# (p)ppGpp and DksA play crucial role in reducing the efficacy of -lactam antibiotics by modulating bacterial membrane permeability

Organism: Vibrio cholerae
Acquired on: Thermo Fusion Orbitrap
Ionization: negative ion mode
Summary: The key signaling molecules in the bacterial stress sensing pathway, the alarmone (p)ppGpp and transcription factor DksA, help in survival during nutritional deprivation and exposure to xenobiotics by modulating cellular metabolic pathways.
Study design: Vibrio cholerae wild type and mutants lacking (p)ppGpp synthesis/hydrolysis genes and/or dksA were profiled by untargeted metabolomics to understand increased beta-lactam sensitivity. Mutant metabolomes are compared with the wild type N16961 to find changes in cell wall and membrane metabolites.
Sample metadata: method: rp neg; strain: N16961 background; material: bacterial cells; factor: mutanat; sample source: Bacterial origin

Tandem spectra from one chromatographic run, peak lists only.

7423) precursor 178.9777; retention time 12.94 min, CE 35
m/z       Int. [%]
62.0690   3
66.0779   4
67.9242   4
90.9978   89
94.9925   6
134.9876  100
178.9774  12

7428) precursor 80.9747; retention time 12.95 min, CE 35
m/z       Int. [%]
57.3873   97
76.0092   100

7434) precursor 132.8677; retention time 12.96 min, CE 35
m/z       Int. [%]
51.3158   29
74.3835   28
82.4801   29
127.4253  35
129.4000  35
132.8675  100

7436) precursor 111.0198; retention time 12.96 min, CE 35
m/z       Int. [%]
50.4243   96
51.8220   84
53.0027   98
57.4549   95
58.5106   100
63.1363   84
82.2630   95
82.6992   100
83.2835   98
89.0353   88

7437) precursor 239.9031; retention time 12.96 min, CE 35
m/z       Int. [%]
128.9875  64
149.9808  89
149.9872  100
150.0010  73
150.0074  70
228.2317  65

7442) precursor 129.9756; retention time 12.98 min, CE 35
m/z       Int. [%]
61.9881   100

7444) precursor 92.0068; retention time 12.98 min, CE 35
m/z       Int. [%]
51.4766   89
54.5322   90
58.3712   100
62.8680   78
63.2062   98
63.3877   83
72.1397   76
74.4869   90
79.5364   87
84.1044   87

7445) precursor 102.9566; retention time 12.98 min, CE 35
m/z       Int. [%]
57.6112   100
78.5203   96
82.1470   95
85.6472   95
85.8568   93

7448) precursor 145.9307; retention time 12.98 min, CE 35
m/z       Int. [%]
55.2356   17
61.1069   17
61.9881   100
68.8507   20
81.9069   17
107.2774  19
121.8804  19

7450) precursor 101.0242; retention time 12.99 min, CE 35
m/z       Int. [%]
55.2692   76
55.7630   75
57.3812   83
86.7024   85
92.9962   88
93.3616   100
93.8961   85
97.7617   91

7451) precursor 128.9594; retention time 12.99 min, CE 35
m/z       Int. [%]
57.6665   84
59.0322   86
60.8468   74
82.2573   79
82.6704   98
86.2955   100
97.3603   77
110.1920  80

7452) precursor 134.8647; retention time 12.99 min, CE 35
m/z       Int. [%]
84.1185   27
86.9208   34
89.0239   100
118.9545  26
131.1108  27
134.8651  80

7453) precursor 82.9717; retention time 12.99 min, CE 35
m/z       Int. [%]
51.8953   100
60.6266   69
63.6031   80
68.1778   76
73.9154   74
81.2477   71

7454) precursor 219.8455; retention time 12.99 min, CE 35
m/z       Int. [%]
93.0915   60
94.9568   54
149.9980  100
197.9139  61

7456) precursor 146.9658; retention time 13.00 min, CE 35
m/z       Int. [%]
61.9881   100

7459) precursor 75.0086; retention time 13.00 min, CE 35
m/z       Int. [%]
57.8903   23
58.1398   20
62.8530   18
65.0207   20
68.4412   21
75.0084   100

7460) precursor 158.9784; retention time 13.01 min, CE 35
m/z       Int. [%]
62.0045   12
68.9953   18
100.0230  12
101.9542  12
102.9884  100
130.9834  79

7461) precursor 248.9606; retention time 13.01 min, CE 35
m/z       Int. [%]
50.0621   7
92.9196   11
100.0355  7
112.9853  100
119.0208  7
130.0624  8

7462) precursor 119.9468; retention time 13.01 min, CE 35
m/z       Int. [%]
61.9881   100
63.9760   8
69.4559   8
87.5107   8
89.7941   7
103.8423  8

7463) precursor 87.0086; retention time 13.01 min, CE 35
m/z       Int. [%]
55.2349   94
60.1718   93
64.5090   88
68.6894   99
71.6356   84
76.8849   83
80.7456   100

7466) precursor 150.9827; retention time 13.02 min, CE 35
m/z       Int. [%]
63.0029   69
72.9601   44
95.0014   44
106.9926  100

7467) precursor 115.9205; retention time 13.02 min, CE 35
m/z       Int. [%]
61.9458   74
74.3865   75
93.4484   68
99.9254   100
101.6012  77
106.7098  69
115.9201  83

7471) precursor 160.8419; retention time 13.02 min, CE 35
m/z       Int. [%]
57.0760   50
57.9618   56
61.0467   53
92.9274   54
104.9858  86
149.9707  54
149.9918  64
149.9988  63
150.0063  62
160.8417  100

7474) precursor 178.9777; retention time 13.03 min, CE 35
m/z       Int. [%]
90.9978   100
94.9924   13
134.9875  98
158.1996  5
162.8813  4
164.2011  4
178.9773  12

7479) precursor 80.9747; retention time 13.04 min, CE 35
m/z       Int. [%]
52.9856   87
72.1638   100
78.7085   100

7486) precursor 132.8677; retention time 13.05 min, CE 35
m/z       Int. [%]
64.6953   27
66.4860   30
76.6612   33
96.4043   31
96.5126   27
97.8703   34
116.7460  33
116.9083  29
132.8672  100

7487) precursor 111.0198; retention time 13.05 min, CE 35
m/z       Int. [%]
60.2951   80
60.6420   70
62.5371   83
82.3604   77
111.0195  100

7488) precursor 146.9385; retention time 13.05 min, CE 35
m/z       Int. [%]
61.9881   100

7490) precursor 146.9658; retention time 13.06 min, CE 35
m/z       Int. [%]
61.9881   100

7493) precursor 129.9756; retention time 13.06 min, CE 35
m/z       Int. [%]
61.9881   100

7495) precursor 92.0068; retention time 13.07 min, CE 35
m/z       Int. [%]
54.4144   100
57.0107   87
63.4528   91
65.0562   94
83.5267   96

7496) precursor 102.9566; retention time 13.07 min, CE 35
m/z       Int. [%]
54.7061   92
62.7889   96
63.4328   96
65.7356   78
71.0519   78
82.4020   88
87.9559   82
90.6973   83
93.2586   100

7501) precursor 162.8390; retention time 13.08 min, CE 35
m/z       Int. [%]
61.9879   100
103.8474  54
109.9138  54
132.0861  50
162.8386  69

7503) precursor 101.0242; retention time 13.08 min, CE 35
m/z       Int. [%]
50.5265   99
55.8258   89
60.7164   92
79.6745   95
89.4052   84
92.8039   100

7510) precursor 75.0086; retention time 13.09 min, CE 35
m/z       Int. [%]
60.4587   15
62.5094   15
64.0662   17
75.0085   100

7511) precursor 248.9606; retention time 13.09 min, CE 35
m/z       Int. [%]
51.0368   9
52.0159   9
95.0555   9
112.9853  100
129.8281  8
171.8728  9
199.2059  9
213.2154  9

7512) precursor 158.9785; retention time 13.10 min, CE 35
m/z       Int. [%]
62.8919   12
64.0628   10
73.8857   10
86.9935   11
97.9781   12
102.0732  9
102.9884  100
130.9832  69
141.1554  10

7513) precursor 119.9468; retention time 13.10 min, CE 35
m/z       Int. [%]
51.9103   9
61.9881   100
94.1150   9

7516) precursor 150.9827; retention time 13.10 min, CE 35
m/z       Int. [%]
53.0473   44
63.0028   100
96.0328   52
106.9926  85
117.1414  44
126.8753  45
147.0347  48

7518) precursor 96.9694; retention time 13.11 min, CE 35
m/z       Int. [%]
60.1555   8
78.9587   100
79.9571   77
83.7169   9

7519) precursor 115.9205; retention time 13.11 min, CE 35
m/z       Int. [%]
72.0449   71
75.0807   55
99.9253   100
106.0711  67
115.9203  73

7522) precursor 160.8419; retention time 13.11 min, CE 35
m/z       Int. [%]
65.0434   51
104.9859  91
133.8730  44
146.9085  51
150.0011  60
160.8416  100

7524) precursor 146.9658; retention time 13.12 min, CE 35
m/z       Int. [%]
61.9881   100

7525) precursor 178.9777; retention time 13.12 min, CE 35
m/z       Int. [%]
67.9230   3
72.9339   4
90.9978   100
94.9926   7
134.9876  92
141.9797  3
152.8727  3
172.1413  4
178.9775  11

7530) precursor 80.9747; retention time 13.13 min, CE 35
m/z       Int. [%]
63.3608   100
70.0262   85

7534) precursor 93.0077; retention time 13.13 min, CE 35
m/z       Int. [%]
54.7680   100
55.1002   100
56.9643   80
62.7776   81
62.8268   79
63.9950   78

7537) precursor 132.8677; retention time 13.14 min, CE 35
m/z       Int. [%]
60.6550   34
75.5947   40
75.7175   42
87.0083   41
113.6069  37
132.8673  100

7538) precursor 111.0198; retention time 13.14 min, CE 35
m/z       Int. [%]
53.4176   80
72.9847   72
74.8362   74
75.7377   100
78.9587   86
83.7381   77
101.3183  82

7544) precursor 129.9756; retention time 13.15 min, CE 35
m/z       Int. [%]
61.9881   100

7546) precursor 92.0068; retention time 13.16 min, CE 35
m/z       Int. [%]
50.5251   88
50.9263   84
53.7784   92
54.5978   85
62.6647   100
63.0992   97
64.4053   79
66.1726   82
76.7742   91

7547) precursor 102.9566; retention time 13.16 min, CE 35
m/z       Int. [%]
50.8792   93
51.6480   96
53.7760   91
65.5180   98
76.7767   98
89.7693   100
98.9305   98

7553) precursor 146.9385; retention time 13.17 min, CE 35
m/z       Int. [%]
61.9881   100

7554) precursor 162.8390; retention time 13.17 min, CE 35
m/z       Int. [%]
53.0460   34
55.0848   30
61.9879   38
119.0500  34
140.9505  30
141.8778  31
162.8384  100

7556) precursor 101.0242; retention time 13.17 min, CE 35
m/z       Int. [%]
52.4118   72
54.3266   90
55.3045   100
56.2151   85
61.5700   86
68.1718   75
77.3326   77
83.3921   80
86.1354   79

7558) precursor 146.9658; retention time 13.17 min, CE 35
m/z       Int. [%]
61.9881   100

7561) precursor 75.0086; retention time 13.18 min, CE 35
m/z       Int. [%]
50.4855   17
52.1046   16
64.8116   16
70.3265   16
75.0084   100

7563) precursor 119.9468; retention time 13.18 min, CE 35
m/z       Int. [%]
50.6592   9
61.9881   100
65.6790   9
88.0069   8
103.0563  9
115.7402  10

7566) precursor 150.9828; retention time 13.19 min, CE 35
m/z       Int. [%]
50.9460   41
63.0028   100
106.9927  60
120.0122  41
135.8721  41

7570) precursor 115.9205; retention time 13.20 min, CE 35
m/z       Int. [%]
53.0308   87
59.8952   80
61.0145   81
83.0440   98
93.0815   73
99.0776   85
99.9251   100

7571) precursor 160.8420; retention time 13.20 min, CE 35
m/z       Int. [%]
62.9009   36
78.8854   42
138.9732  40
160.8417  100

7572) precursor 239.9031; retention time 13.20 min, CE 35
m/z       Int. [%]
56.9303   61
77.6594   64
86.0643   58
89.4540   61
95.5409   56
102.2107  57
113.4653  55
150.6314  64
173.5423  100
191.0322  55

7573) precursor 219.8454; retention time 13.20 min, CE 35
m/z       Int. [%]
75.0227   61
99.9453   67
109.9418  78
129.8669  100
149.9988  88
150.0057  93
167.8950  78
184.8561  79
197.0196  87

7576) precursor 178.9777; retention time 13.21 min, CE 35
m/z       Int. [%]
58.0023   4
67.0201   3
67.0220   4
82.9098   4
90.9978   100
94.0147   3
94.9926   7
104.8883  4
134.9876  98
178.9771  8

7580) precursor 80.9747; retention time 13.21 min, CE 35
m/z       Int. [%]
53.8003   100
55.9694   99
64.9729   90

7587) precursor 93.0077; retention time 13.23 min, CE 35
m/z       Int. [%]
51.2493   86
57.0530   100
69.8284   88
72.5142   87
78.5072   77
84.0903   94
85.7663   74
87.3924   76
88.6685   70

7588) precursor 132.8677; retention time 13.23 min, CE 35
m/z       Int. [%]
54.5585   34
64.2156   33
76.5598   33
86.1864   30
92.2223   28
132.8674  100

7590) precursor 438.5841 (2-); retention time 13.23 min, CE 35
m/z       Int. [%]
53.9295   41
78.9585   100
93.9111   41
158.9243  41
173.5429  58
235.4851  40
240.4250  43
251.9625  42
287.9173  40
308.6425  39

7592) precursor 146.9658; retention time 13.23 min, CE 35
m/z       Int. [%]
61.9881   100

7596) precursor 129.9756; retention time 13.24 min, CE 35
m/z       Int. [%]
61.9881   100

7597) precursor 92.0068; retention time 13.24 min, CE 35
m/z       Int. [%]
53.3363   92
56.6035   85
63.3201   90
71.8519   88
79.1030   100

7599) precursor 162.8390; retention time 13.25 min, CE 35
m/z       Int. [%]
61.9879   95
69.9447   59
93.1086   70
162.8386  100

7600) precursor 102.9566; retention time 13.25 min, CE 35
m/z       Int. [%]
53.7999   100
67.9967   87
68.1654   90
73.1093   94
74.6454   83
82.4066   94

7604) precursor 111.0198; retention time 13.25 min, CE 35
m/z       Int. [%]
57.7040   73
61.1873   69
78.9586   100
107.3146  61

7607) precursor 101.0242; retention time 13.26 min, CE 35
m/z       Int. [%]
59.1115   82
60.5645   78
60.8060   81
60.9926   87
75.0174   99
91.2490   100

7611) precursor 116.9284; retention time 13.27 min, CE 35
m/z       Int. [%]
73.0290   22
85.9368   6
99.9255   100
102.1016  6
116.9282  81

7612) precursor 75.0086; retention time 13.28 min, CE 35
m/z       Int. [%]
50.4300   14
52.1705   13
55.7083   15
56.2947   12
57.6484   16
70.3265   13
72.9927   17
75.0085   100

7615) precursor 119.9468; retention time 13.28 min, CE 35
m/z       Int. [%]
53.0492   11
61.9881   100
86.0956   11
105.9629  10
117.1203  10

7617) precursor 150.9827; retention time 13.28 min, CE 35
m/z       Int. [%]
53.9376   38
63.0028   72
77.0491   35
78.8826   33
90.9233   34
94.9924   38
106.9925  100
121.1285  38
123.1352  39

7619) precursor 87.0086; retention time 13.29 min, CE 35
m/z       Int. [%]
50.3012   78
53.2896   84
62.5494   93
77.1090   83
78.5835   100
79.4516   80

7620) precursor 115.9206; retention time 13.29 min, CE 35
m/z       Int. [%]
51.8857   71
62.5026   77
83.0530   80
83.8636   83
99.9254   100
99.9458   79
106.3837  94

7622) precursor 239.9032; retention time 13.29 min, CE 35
m/z       Int. [%]
53.1877   79
65.9111   100
74.4285   95
81.1825   73
85.4022   78
103.1757  77
106.2501  87
176.5682  70
177.2338  82
199.7496  84

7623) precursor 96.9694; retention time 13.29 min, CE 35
m/z       Int. [%]
55.5840   6
78.9587   100
79.9570   79
85.1760   6
85.5149   7

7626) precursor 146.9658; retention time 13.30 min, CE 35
m/z       Int. [%]
61.9881   100

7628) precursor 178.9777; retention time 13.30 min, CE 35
m/z       Int. [%]
73.9348   3
90.9978   93
94.9925   9
132.8539  3
134.9876  100
137.9639  3
170.1406  3
178.9773  7

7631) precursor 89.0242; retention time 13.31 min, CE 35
m/z       Int. [%]
51.6799   16
78.8966   18
89.0241   100

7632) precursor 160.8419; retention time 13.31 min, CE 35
m/z       Int. [%]
52.9052   35
52.9892   32
58.9449   34
104.9858  43
160.8414  100

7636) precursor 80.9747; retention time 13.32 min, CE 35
m/z       Int. [%]
51.4640   89
54.7653   83
61.3538   96
72.8500   94
76.8107   100

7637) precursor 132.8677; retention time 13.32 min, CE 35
m/z       Int. [%]
54.9284   64
56.9939   59
59.0807   60
132.8674  100

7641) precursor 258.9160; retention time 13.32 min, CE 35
m/z       Int. [%]
56.9592   21
58.9586   44
86.1104   23
102.9482  100
120.1321  27
146.9381  79
146.9611  25
149.9992  38
182.0941  22
223.8394  28

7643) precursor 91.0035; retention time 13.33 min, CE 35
m/z       Int. [%]
68.3579   88
71.6818   96
75.5588   88
77.6842   73
78.0068   100
82.3222   95
88.7483   92

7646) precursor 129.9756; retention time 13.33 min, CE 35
m/z       Int. [%]
61.9881   100

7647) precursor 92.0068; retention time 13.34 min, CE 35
m/z       Int. [%]
52.4503   100
55.7863   87
60.4506   90
62.6549   90

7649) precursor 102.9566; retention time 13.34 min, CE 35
m/z       Int. [%]
56.6836   87
66.3309   94
69.4521   95
74.4334   87
75.4822   95
86.4922   94
87.8511   99
100.6601  100

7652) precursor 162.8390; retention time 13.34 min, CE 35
m/z       Int. [%]
61.9878   60
109.0787  44
144.8681  45
155.0160  48
162.8385  100

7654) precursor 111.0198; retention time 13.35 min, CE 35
m/z       Int. [%]
54.4627   61
58.1266   74
61.0148   71
78.9587   100
102.8696  79

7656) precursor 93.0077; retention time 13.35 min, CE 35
m/z       Int. [%]
63.9903   85
77.7547   91
81.2413   100

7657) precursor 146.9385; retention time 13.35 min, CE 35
m/z       Int. [%]
61.9881   100

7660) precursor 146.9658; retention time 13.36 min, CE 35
m/z       Int. [%]
61.9881   100

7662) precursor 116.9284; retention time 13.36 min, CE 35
m/z       Int. [%]
59.0134   5
73.0290   17
99.9255   100
116.9281  84

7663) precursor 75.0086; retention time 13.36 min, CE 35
m/z       Int. [%]
64.0643   20
67.8495   22
75.0085   100
